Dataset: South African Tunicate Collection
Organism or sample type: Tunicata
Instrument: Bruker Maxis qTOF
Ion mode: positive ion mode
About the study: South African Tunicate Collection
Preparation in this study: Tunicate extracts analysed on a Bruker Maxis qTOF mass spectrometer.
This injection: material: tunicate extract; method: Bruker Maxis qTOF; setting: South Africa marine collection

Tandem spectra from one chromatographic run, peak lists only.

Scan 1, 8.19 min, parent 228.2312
#m/z | intensidad
228.2332 | 100
226.1850 | 8
209.1519 | 6
210.1985 | 5
131.0014 | 5
97.0978 | 5
152.1421 | 5
186.9716 | 5
123.1167 | 4
98.9766 | 3

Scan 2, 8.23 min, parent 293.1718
#m/z | intensidad
293.1740 | 100
291.2698 | 2
124.0757 | 2
181.0485 | 2
238.2144 | 2
223.2154 | 2
168.1402 | 2
291.2313 | 1
291.1948 | 1
105.0739 | 1
122.0962 | 1
234.2193 | 1
140.1081 | 1
249.1856 | 1
112.0784 | 1
276.2761 | 1
252.2320 | 1
223.0632 | 1
126.0948 | 1
222.9048 | 1
222.9345 | 1
245.3037 | 1

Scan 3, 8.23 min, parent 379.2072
#m/z | intensidad
379.2086 | 100
143.0695 | 15
377.2582 | 15
376.2467 | 14
362.3409 | 10
267.0788 | 10
324.1831 | 9
149.0189 | 8
209.1894 | 8
78.9177 | 7
171.1021 | 7
279.0966 | 7
268.0906 | 6
308.1403 | 6
365.2288 | 6
133.0845 | 6
135.0797 | 5
253.1350 | 5
377.1440 | 5
185.0980 | 5
265.1488 | 5

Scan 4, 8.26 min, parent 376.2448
#m/z | intensidad
376.2470 | 100
374.2325 | 31
113.1305 | 22
169.1965 | 20
321.2247 | 13
149.0207 | 12
151.0813 | 10
269.6982 | 10
189.1043 | 10
140.0813 | 10
223.2046 | 10
363.2737 | 10
373.2384 | 9
155.0134 | 9
298.1867 | 9
235.0680 | 9
333.2150 | 9
127.1461 | 8
374.3593 | 8
157.0791 | 7
195.1246 | 7
374.1843 | 6

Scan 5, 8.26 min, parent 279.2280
#m/z | intensidad
149.0252 | 100
223.2058 | 45
277.2535 | 37
279.2306 | 32
153.1249 | 26
277.2144 | 25
205.0872 | 22
150.0269 | 18
122.0939 | 16
133.0985 | 15
135.0800 | 14
165.1274 | 12
175.1133 | 12
234.0537 | 12
263.2520 | 11
224.0879 | 11
201.1122 | 10
263.2060 | 10
135.1185 | 9
149.1567 | 9
253.1937 | 9
204.2124 | 9

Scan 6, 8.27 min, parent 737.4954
#m/z | intensidad
737.5029 | 100
341.1358 | 9
239.1164 | 9
361.2737 | 8
437.1875 | 7
339.2010 | 7
393.3000 | 7
321.2782 | 7
351.1370 | 7
407.2435 | 6
184.0704 | 5
463.2850 | 5
617.3731 | 5

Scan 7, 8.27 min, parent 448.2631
#m/z | intensidad
223.2059 | 100
261.1834 | 57
224.2083 | 25
135.1158 | 13
210.1946 | 13
446.2573 | 12
189.0907 | 11
225.1876 | 11
262.1868 | 9
195.0690 | 8
211.1019 | 7
285.3278 | 7
173.0848 | 7
237.1816 | 7
148.8508 | 7
155.0828 | 7
209.1865 | 6
223.0938 | 6
228.2323 | 6
245.1867 | 6
247.2072 | 6
224.1387 | 5

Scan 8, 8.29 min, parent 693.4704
#m/z | intensidad
693.4753 | 100
407.2448 | 10
333.1755 | 8
337.1079 | 6
315.2288 | 5
505.2466 | 5
289.1330 | 5
629.3477 | 5
195.1772 | 5
689.4913 | 5
184.0731 | 4
381.1930 | 4
341.2634 | 4
322.2419 | 4
363.2875 | 4
405.2400 | 4
408.2263 | 4
393.2502 | 4
493.2688 | 4
691.3304 | 4
363.1315 | 3
405.1998 | 3

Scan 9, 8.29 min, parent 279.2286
#m/z | intensidad
149.0224 | 100
277.2512 | 30
223.2077 | 29
279.2280 | 28
277.2174 | 21
121.0281 | 18
277.1550 | 9
109.1075 | 7
232.1891 | 6
210.1118 | 6
263.2360 | 6
136.1360 | 6
163.0815 | 6
191.1720 | 6
267.1922 | 6
261.1863 | 5
235.2045 | 5
131.0842 | 5
95.0926 | 5
123.1174 | 5
121.0643 | 5
221.1903 | 5

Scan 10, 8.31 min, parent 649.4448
#m/z | intensidad
649.4480 | 100
337.1040 | 10
376.2469 | 7
631.4216 | 5
375.7475 | 5
338.1024 | 4
527.3522 | 4
377.2415 | 4
416.2339 | 4
349.1756 | 4
350.1814 | 4
341.2628 | 3
361.2679 | 3
363.1617 | 3
349.2707 | 3
361.2349 | 3
519.2312 | 3
362.2750 | 3
291.2011 | 3
321.2656 | 3
333.2440 | 3
379.2049 | 3

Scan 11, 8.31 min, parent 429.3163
#m/z | intensidad
429.3192 | 100
223.2056 | 64
209.1898 | 25
205.1326 | 11
427.2905 | 10
411.2406 | 9
153.1519 | 8
130.9683 | 8
145.0751 | 8
97.0664 | 7
207.1386 | 7
149.1390 | 7
324.3259 | 7
331.2282 | 7
221.1958 | 7
113.0944 | 6
207.1695 | 6
427.2098 | 6
224.2051 | 6
210.1953 | 6
391.1106 | 5
411.3212 | 5

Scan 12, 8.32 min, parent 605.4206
#m/z | intensidad
605.4255 | 100
337.0995 | 17
317.1738 | 10
297.2402 | 10
305.2482 | 9
333.2053 | 8
311.2525 | 7
357.2263 | 7
382.1393 | 6
444.8176 | 6
323.2560 | 6
334.2065 | 6
419.2731 | 6
238.1300 | 6
321.2353 | 6
380.2444 | 6
381.2206 | 5
337.2694 | 5
309.2690 | 5
603.3856 | 4
277.2195 | 4
301.1433 | 4
